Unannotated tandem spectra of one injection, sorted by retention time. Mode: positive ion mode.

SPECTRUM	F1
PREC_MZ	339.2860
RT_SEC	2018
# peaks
	105.087 [1]
	107.082 [2]
	115.043 [1]
	219.846 [1]
	269.214 [1]
	308.187 [1]
	335.226 [1]
	337.686 [1]
	339.285 [100]

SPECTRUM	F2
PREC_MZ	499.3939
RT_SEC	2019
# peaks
	119.084 [2]
	130.072 [2]
	298.699 [3]
	359.193 [3]
	379.273 [3]
	382.283 [3]
	427.339 [2]
	460.123 [2]
	497.411 [10]
	499.396 [100]

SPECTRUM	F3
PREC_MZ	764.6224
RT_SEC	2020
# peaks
	102.123 [20]
	255.228 [7]
	273.184 [5]
	283.265 [38]
	284.269 [14]
	309.285 [5]
	371.233 [5]
	377.229 [6]
	762.554 [16]
	764.620 [100]

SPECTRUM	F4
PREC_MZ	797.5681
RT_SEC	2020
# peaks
	262.306 [29]
	269.248 [100]
	271.206 [39]
	272.147 [29]
	295.188 [31]
	314.732 [41]
	315.235 [32]
	317.231 [62]
	458.240 [36]
	606.921 [29]

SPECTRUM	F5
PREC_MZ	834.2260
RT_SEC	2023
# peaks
	281.051 [24]
	299.055 [60]
	300.067 [29]
	355.071 [24]
	356.063 [39]
	371.101 [100]
	372.100 [62]
	373.098 [40]
	445.115 [47]
	447.110 [32]

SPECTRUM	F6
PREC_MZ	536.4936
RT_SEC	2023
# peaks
	117.090 [71]
	125.082 [63]
	133.091 [79]
	269.247 [69]
	284.299 [77]
	347.305 [65]
	455.251 [67]
	521.433 [100]
	533.466 [87]
	534.467 [92]

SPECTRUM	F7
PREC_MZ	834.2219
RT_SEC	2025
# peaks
	285.009 [47]
	299.055 [55]
	300.058 [39]
	355.065 [33]
	371.093 [100]
	372.098 [42]
	373.088 [50]
	445.121 [47]
	446.123 [39]
	834.218 [29]

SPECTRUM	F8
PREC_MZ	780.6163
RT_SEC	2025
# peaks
	115.076 [5]
	255.225 [39]
	283.256 [7]
	299.260 [6]
	339.220 [7]
	429.268 [5]
	505.334 [6]
	521.861 [6]
	647.439 [5]
	780.615 [100]

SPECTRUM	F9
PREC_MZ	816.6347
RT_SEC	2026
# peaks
	117.088 [11]
	253.187 [12]
	287.252 [10]
	300.241 [11]
	427.798 [11]
	462.821 [11]
	592.473 [11]
	679.465 [11]
	801.557 [15]
	816.641 [100]

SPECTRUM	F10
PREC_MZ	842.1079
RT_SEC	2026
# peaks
	265.184 [83]
	273.181 [100]
	287.196 [55]
	331.248 [47]
	361.217 [54]
	389.246 [85]
	390.243 [51]
	447.298 [73]
	561.343 [65]
	673.621 [47]

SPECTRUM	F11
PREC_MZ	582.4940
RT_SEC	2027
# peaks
	131.109 [6]
	299.297 [4]
	301.272 [53]
	302.271 [10]
	359.312 [13]
	360.316 [4]
	377.317 [3]
	417.355 [4]
	565.467 [4]
	582.492 [100]

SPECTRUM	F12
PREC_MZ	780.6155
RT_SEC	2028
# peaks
	255.235 [26]
	256.241 [5]
	445.822 [3]
	491.337 [3]
	562.382 [3]
	563.414 [4]
	647.208 [3]
	679.472 [4]
	738.871 [3]
	780.612 [100]

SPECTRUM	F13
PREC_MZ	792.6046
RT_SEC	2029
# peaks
	123.116 [3]
	130.156 [100]
	131.162 [25]
	286.204 [4]
	333.136 [3]
	574.899 [3]
	608.369 [4]
	667.348 [3]
	775.550 [4]
	792.607 [4]

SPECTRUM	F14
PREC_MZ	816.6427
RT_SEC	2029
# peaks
	287.212 [15]
	297.176 [14]
	344.242 [18]
	389.255 [15]
	397.741 [15]
	490.346 [15]
	547.477 [19]
	736.479 [16]
	737.505 [21]
	816.634 [100]

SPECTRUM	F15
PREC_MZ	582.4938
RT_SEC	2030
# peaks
	97.093 [2]
	117.090 [2]
	301.273 [67]
	302.276 [13]
	319.281 [5]
	359.310 [19]
	360.326 [4]
	417.348 [3]
	566.468 [2]
	582.492 [100]

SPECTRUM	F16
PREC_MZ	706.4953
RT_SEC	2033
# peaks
	327.073 [7]
	383.138 [23]
	439.202 [32]
	440.205 [13]
	495.263 [28]
	496.269 [11]
	607.390 [17]
	663.450 [100]
	664.456 [44]
	665.460 [8]

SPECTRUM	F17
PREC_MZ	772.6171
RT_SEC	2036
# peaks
	110.063 [11]
	269.288 [4]
	301.271 [3]
	310.196 [3]
	399.298 [3]
	439.198 [3]
	476.082 [3]
	491.386 [4]
	502.307 [3]
	772.611 [100]

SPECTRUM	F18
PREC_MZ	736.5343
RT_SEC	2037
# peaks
	314.253 [17]
	327.092 [16]
	383.137 [21]
	439.191 [43]
	495.268 [100]
	496.271 [23]
	663.447 [78]
	664.440 [44]
	665.463 [18]
	736.545 [52]

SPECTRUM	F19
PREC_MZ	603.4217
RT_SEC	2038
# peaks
	120.081 [9]
	307.253 [5]
	327.071 [4]
	390.105 [3]
	554.104 [4]
	570.174 [6]
	583.423 [5]
	600.473 [3]
	601.461 [16]
	603.423 [100]

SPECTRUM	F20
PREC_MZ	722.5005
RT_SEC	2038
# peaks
	383.137 [16]
	439.201 [36]
	440.202 [15]
	495.265 [32]
	496.270 [16]
	607.389 [29]
	663.449 [100]
	664.449 [47]
	665.447 [14]
	685.431 [65]

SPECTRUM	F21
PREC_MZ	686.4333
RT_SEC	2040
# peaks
	266.882 [6]
	329.293 [5]
	343.200 [5]
	415.274 [5]
	441.355 [5]
	544.574 [6]
	629.410 [6]
	666.451 [5]
	684.548 [12]
	686.436 [100]

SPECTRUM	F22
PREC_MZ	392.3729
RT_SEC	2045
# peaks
	127.132 [22]
	131.104 [10]
	141.167 [24]
	145.089 [7]
	285.284 [100]
	305.242 [22]
	321.172 [10]
	343.340 [27]
	344.347 [27]
	375.357 [24]

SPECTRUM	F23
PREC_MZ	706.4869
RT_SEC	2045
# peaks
	327.077 [8]
	383.138 [22]
	439.203 [29]
	440.203 [10]
	495.265 [27]
	607.385 [18]
	608.393 [8]
	663.449 [100]
	664.458 [53]
	665.447 [11]

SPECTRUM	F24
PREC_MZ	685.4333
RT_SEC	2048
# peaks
	385.139 [3]
	440.196 [3]
	441.218 [3]
	609.384 [3]
	621.431 [2]
	665.464 [10]
	666.457 [7]
	667.533 [3]
	679.495 [3]
	685.435 [100]

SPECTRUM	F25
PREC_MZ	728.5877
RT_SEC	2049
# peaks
	270.704 [3]
	301.273 [8]
	302.270 [4]
	407.331 [3]
	447.359 [5]
	685.434 [92]
	686.438 [55]
	687.439 [15]
	726.460 [6]
	728.583 [100]

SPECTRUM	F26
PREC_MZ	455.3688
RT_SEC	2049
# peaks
	115.107 [1]
	281.297 [1]
	371.157 [1]
	372.155 [1]
	373.150 [1]
	385.370 [1]
	452.869 [1]
	453.160 [1]
	453.350 [15]
	455.368 [100]

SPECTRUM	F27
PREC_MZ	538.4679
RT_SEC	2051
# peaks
	131.103 [9]
	257.252 [7]
	315.289 [100]
	316.291 [19]
	317.294 [4]
	333.302 [5]
	373.319 [16]
	374.332 [3]
	536.606 [5]
	538.464 [73]

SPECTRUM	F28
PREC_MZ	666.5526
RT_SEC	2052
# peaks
	145.127 [45]
	289.233 [36]
	327.073 [42]
	383.146 [44]
	384.143 [40]
	439.199 [40]
	607.379 [55]
	608.390 [81]
	663.458 [67]
	664.451 [100]

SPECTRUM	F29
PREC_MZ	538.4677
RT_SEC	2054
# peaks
	131.105 [10]
	257.240 [11]
	282.279 [6]
	315.287 [93]
	316.293 [22]
	321.253 [4]
	373.332 [14]
	374.332 [6]
	391.330 [3]
	538.466 [100]

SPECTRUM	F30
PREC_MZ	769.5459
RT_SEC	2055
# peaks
	102.126 [100]
	110.055 [29]
	341.337 [80]
	353.227 [38]
	503.298 [25]
	761.058 [28]
	761.510 [29]
	766.511 [29]
	767.600 [39]
	769.549 [72]

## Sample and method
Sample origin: Bacteria (unidentified marine isolate)
Instrument: micrOTOF-Q II
Medium: A1 liquid medium
Insecticidal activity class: C
Extract: ethyl acetate
Method: C18 reverse phase, ESI positive, micrOTOF-Q II
Material: bacterial culture extract
Study: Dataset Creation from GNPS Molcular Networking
